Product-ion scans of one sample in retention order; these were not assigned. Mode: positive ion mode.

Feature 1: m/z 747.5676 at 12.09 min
strong (>30%): 409.3065 745.2435 745.5683 747.5624
medium (5-30%): 80.0611 157.1174 343.2517 438.3160 512.7072 525.3844 612.9731 710.5421 744.9036 745.9146

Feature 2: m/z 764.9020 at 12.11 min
strong (>30%): 764.9007
medium (5-30%): 244.1748 273.2026 331.2251 371.2556 409.2898 439.3095 467.8340 474.3385 555.4133 577.1454 630.7561 711.2233 747.2938

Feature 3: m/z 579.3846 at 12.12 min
strong (>30%): 579.3836
medium (5-30%): 83.0677 135.0122 146.9223 148.9869 165.0575 216.9819 227.0316 241.0698 297.2842 327.2527 328.2489 369.1135 373.2499

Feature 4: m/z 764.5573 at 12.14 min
strong (>30%): 764.5577
medium (5-30%): 267.1905 351.2430 371.2517 389.2743 438.3067 438.8126 496.3530 505.6796 518.8537 700.0186 710.5059 747.5397 761.0362

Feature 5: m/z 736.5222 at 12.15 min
strong (>30%): 736.5257
medium (5-30%): 102.0696 352.6889 389.2650 403.2615 438.3064 455.3303 473.7061 525.3710 554.4103 612.4399 680.4669 688.5025 699.5192

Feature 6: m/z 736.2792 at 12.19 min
strong (>30%): 351.2425 699.5395 736.2845
medium (5-30%): 120.0917 226.9619 409.2972 438.3112 438.8181 467.3412 513.1942 554.9029 674.2471 733.0179 733.5115

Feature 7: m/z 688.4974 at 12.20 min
strong (>30%): 107.9699 124.0917 173.1113 239.1705 409.7877 417.2427 467.3401 612.9465 673.9890 684.9903 685.2364 685.4732 685.7457 688.4994

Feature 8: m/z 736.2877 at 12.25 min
strong (>30%): 736.2806
medium (5-30%): 186.1331 351.2485 380.2740 409.2899 409.7929 467.3404 496.3605 513.3795 525.8797 612.4411 612.9426 621.4651 699.5239

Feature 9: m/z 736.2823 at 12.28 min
strong (>30%): 736.2856
medium (5-30%): 143.0782 331.2357 389.2732 409.2866 438.3176 464.6653 467.8326 505.3607 525.3842 525.8793 583.4236 612.4474 700.2512

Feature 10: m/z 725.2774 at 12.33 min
strong (>30%): 725.2780
medium (5-30%): 99.0899 351.2514 380.2684 389.2767 485.0211 496.3599 583.4451 612.4575 670.5040 721.5630 721.9256 722.2614 722.5209

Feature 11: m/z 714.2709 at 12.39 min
strong (>30%): 409.2939 467.3375 496.3568 699.5322 711.0145 711.4767 714.2761
medium (5-30%): 147.1065 186.1386 554.4045 554.9131 555.4127 711.2853 712.7205

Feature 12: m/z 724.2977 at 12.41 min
strong (>30%): 380.2684 612.4514 721.5355 721.7809 724.2953
medium (5-30%): 313.2222 389.2780 438.8183 514.0221 525.3925 583.9301 670.4948 699.5291 710.7813

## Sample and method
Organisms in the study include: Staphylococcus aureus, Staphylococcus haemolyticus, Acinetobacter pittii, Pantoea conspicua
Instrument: maXis
Sample: method: C18 reversed phase, positive mode, maXis Impact; material: bacterial isolate extract; extract: 50% methanol
Study: Metabolome vs Metagenome Project
Keywords: Bacteria, ISS
